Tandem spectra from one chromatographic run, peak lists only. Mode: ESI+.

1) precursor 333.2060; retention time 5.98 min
133.1014 999
297.1849 529
269.1539 497
315.1593 494
105.0700 469
287.1640 450
333.2098 385
145.1015 385
159.1171 365
93.0701 362
139.0756 347
171.1170 346
261.1647 319
107.0856 314
315.1209 313
147.1170 307
119.0857 297
315.1962 295

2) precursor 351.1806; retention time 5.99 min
351.1804 999
333.1699 686
315.1587 594
287.1641 540
333.1326 536
287.1278 413
305.1382 382
269.1534 328
305.1746 307
259.1324 291
159.1171 279
241.1229 267
171.1170 257
273.1486 253
231.1382 249
227.1437 249
245.1171 247
316.2642 246

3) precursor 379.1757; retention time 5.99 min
379.1748 999
361.1658 555
315.1589 522
343.1548 410
297.1485 314
333.1701 304
269.1537 254
273.1489 211
301.1433 190
255.1380 184
241.1228 182
287.1645 173
227.1436 168
325.1437 153
173.0969 151
213.1272 151
107.0857 146
157.1015 140

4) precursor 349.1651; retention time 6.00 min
349.1639 999
331.1544 480
285.1487 385
303.1591 372
257.1538 268
313.1434 229
243.1378 229
331.1909 201
157.1016 180
159.1174 175
171.1173 168
267.1381 165
313.1798 159
229.1230 159
215.1075 157
289.1439 155
197.1329 154
239.1431 153

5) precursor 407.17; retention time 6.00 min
407.1692 999
389.1537 454
343.1546 393
389.2046 331
343.1915 299
361.1655 263
325.1803 245
325.1436 241
371.1888 215
315.1592 214
297.1482 214
371.1462 207
157.1013 188
283.1350 178
119.0858 176
353.1760 165
145.1015 163
171.1172 162

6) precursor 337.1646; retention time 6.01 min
337.1641 999
319.1543 821
273.1489 708
301.1436 571
291.1593 390
231.1382 380
255.1386 359
245.1537 350
145.1017 273
171.1168 270
173.0966 266
133.1013 250
107.0857 249
259.1334 248
217.1228 243
227.1431 239
185.1327 233
161.0961 230

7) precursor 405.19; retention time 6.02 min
405.1907 999
387.1847 317
341.1760 255
369.1703 208
323.1637 197
387.1423 194
359.1851 192
295.1689 182
341.1392 161
119.0856 156
313.1797 151
145.1016 141
299.1638 131
133.1012 129
313.1427 129
359.1479 129
183.1179 126
109.0650 124

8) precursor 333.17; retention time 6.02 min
333.1696 999
315.1591 506
269.1539 323
287.1645 292
297.1485 209
241.1591 182
185.1324 173
227.1439 169
171.1173 167
315.1231 166
255.1380 164
213.1282 162
157.1012 158
159.1176 150
273.1488 145
241.1232 138
195.1173 135
93.0701 126

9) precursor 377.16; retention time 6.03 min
377.1579 999
359.1488 347
313.1432 288
331.1540 222
359.1879 210
285.1487 180
341.1385 167
341.1761 165
313.1796 148
157.1015 124
295.1326 121
107.0854 120
239.1436 117
271.1332 109
171.1172 108
119.0857 106
267.1380 106
295.1686 106

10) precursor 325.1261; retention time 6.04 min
325.1262 999
261.1487 165
307.1541 148
289.1432 107
243.1388 91
233.1541 78
133.1013 76
159.1170 71
215.1436 70
191.1074 68
279.1593 66
187.1118 66
107.0858 65
145.1015 64
219.1378 62
121.1017 61
247.1332 61
119.0857 61

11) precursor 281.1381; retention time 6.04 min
263.1279 999
121.0650 593
281.1378 484
217.1228 341
235.1328 296
189.1278 212
245.1178 177
119.0857 175
175.1119 170
203.1069 159
107.0856 150
121.1014 142
264.2329 136
167.1070 135
133.1013 125
245.1545 125
221.1171 125
151.0753 124

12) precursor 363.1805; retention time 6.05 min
363.1798 999
345.1701 427
299.1638 321
327.1594 271
317.1754 237
345.1327 210
281.1536 196
257.1539 171
317.1380 160
271.1350 150
299.1275 141
157.1016 137
285.1484 131
271.1655 128
171.1171 126
225.1279 124
229.1235 119
303.1590 115

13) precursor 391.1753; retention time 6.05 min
149.0237 999
391.1743 945
373.1654 339
327.1592 220
355.1547 171
309.1483 135
281.1539 133
345.1707 129
167.0343 126
173.0966 123
373.1266 121
119.0858 116
299.1638 114
157.1009 111
373.2029 110
267.1382 104
271.1332 99
285.1487 98

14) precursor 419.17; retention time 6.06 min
419.1679 999
401.1501 253
401.2050 228
355.1539 208
355.1913 149
337.1424 129
383.1860 126
107.0858 124
157.1015 123
373.1638 119
95.0857 115
309.1484 110
161.0968 107
109.0650 106
281.1523 106
197.1330 105
383.1478 103
199.1116 101

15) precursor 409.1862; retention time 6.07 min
409.1845 999
391.2218 970
345.1704 863
391.1754 761
373.1646 732
327.1590 716
299.1641 632
331.1542 430
145.1014 407
119.0857 407
363.1824 380
107.0856 375
171.1172 374
281.1535 367
133.1013 340
285.1479 339
123.0809 331
159.1170 331

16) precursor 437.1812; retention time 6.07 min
419.1642 999
373.1664 817
355.1545 729
355.1888 679
401.1531 621
401.2012 583
123.0807 577
145.1016 574
93.0700 555
173.0962 545
109.0651 532
119.0858 528
391.1759 522
105.0700 502
95.0856 495
313.1433 475
151.0756 469
81.0702 462

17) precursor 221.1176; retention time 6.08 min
193.1227 999
221.1173 984
179.1070 691
99.0442 297
175.1121 292
161.0964 280
137.0964 259
163.0756 243
133.1014 221
147.1171 203
137.0600 193
203.1041 170
135.0806 160
107.0857 143
119.0858 118
109.1014 117
105.0701 102
109.0650 101

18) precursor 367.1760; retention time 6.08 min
303.1589 999
285.1483 789
367.1731 784
349.1654 770
331.1544 694
257.1539 641
321.1705 618
243.1381 476
229.1229 423
119.0857 405
109.0648 385
344.1147 380
145.1013 348
171.1167 347
261.1482 345
307.1544 334
121.1013 333
313.1431 328

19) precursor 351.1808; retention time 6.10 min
351.1803 999
333.1701 771
287.1644 647
315.1592 592
305.1385 429
333.1329 422
287.1283 392
269.1538 351
259.1333 342
305.1748 315
157.1013 306
159.1171 280
273.1487 268
315.1224 267
245.1544 266
245.1166 261
171.1170 259
243.1387 256

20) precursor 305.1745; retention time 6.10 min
305.1747 999
287.1643 337
221.1181 192
259.1322 157
259.1698 147
159.1173 143
227.1436 139
287.1286 139
247.1327 136
269.1540 135
187.1120 125
241.1586 124
171.1172 116
245.1539 115
199.1490 111
287.1007 111
199.1124 110
157.1019 106

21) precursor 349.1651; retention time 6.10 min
349.1641 999
331.1541 503
285.1485 421
303.1590 411
257.1534 260
313.1432 242
243.1385 211
331.1910 208
267.1380 174
313.1797 165
145.1013 154
239.1436 146
171.1171 146
271.1326 144
133.1014 142
159.1171 140
119.0856 139
211.1478 138

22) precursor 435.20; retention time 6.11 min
417.1950 999
371.1867 743
399.1820 654
109.0651 533
353.1775 511
325.1808 479
161.0962 474
119.0860 452
145.1015 428
123.0806 417
107.0857 414
173.0964 412
135.0807 380
417.1499 379
133.1014 370
311.1635 369
171.1168 363
293.1531 361

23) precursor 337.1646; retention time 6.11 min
337.1639 999
319.1543 820
273.1487 737
301.1432 547
291.1591 497
245.1541 442
231.1384 400
255.1385 345
259.1335 331
119.0859 317
107.0857 293
227.1438 281
145.1017 280
159.1175 269
133.1014 260
185.1323 254
213.1275 254
121.1013 247

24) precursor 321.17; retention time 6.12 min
321.1691 999
303.1591 569
257.1538 411
285.1485 273
275.1641 243
303.1223 214
243.1382 205
229.1228 189
275.1284 175
201.1277 167
215.1434 165
261.1487 162
159.1171 158
217.1231 155
171.1172 154
157.1018 151
173.0967 146
119.0859 146

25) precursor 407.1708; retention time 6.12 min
407.1685 999
389.1552 353
343.1547 255
371.1887 231
297.1480 224
325.1433 209
389.1985 204
298.2019 192
361.1648 180
371.1468 178
325.1807 177
343.1915 165
315.1588 160
145.1014 160
269.1534 156
301.1440 155
107.0859 144
109.0651 143

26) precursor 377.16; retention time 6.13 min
377.1580 999
359.1490 316
313.1432 245
331.1542 182
359.1875 161
129.0550 143
285.1489 128
341.1407 122
313.1796 116
167.1432 110
341.1702 110
199.1122 109
315.1585 108
267.1382 108
215.1069 107
107.0859 104
171.1169 103
239.1646 103

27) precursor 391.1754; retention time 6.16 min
149.0237 999
391.1746 798
373.1638 256
327.1597 191
345.1710 177
355.1549 162
281.1538 126
373.2065 123
309.1486 109
167.0345 106
107.0859 104
299.1644 101
267.1383 88
121.1013 81
257.1549 81
197.1332 80
183.1167 80
105.0700 79

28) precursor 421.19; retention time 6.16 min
421.1853 999
403.1744 364
357.1706 349
339.1601 257
385.1617 257
375.1831 210
311.1646 173
269.1542 168
329.1758 164
119.0861 150
95.0495 140
385.2065 140
283.1667 136
229.1225 133
173.0957 133
109.0649 132
107.0860 131
123.0808 127

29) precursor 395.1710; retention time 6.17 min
377.1595 999
331.1541 913
395.1664 876
359.1495 732
285.1486 583
313.1431 557
349.1651 523
297.1847 427
229.1231 427
145.1016 394
159.1171 390
107.0857 375
171.1168 373
243.1387 370
289.1432 368
313.1798 360
157.1015 346
123.0804 340

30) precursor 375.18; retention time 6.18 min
375.1801 999
357.1706 313
311.1641 267
329.1757 212
357.1322 160
283.1696 147
339.1598 142
329.1374 128
157.1016 122
107.0859 120
223.1482 113
357.2076 111
169.1019 104
93.0701 104
119.0856 103
315.1582 101
133.1014 100
297.1475 99

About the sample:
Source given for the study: environmental samples
Mass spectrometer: Q Exactive
Material: seawater dissolved organic matter
Method: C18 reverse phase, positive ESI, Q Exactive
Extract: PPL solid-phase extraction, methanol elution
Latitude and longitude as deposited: 34.85 N, 121.48 W
Data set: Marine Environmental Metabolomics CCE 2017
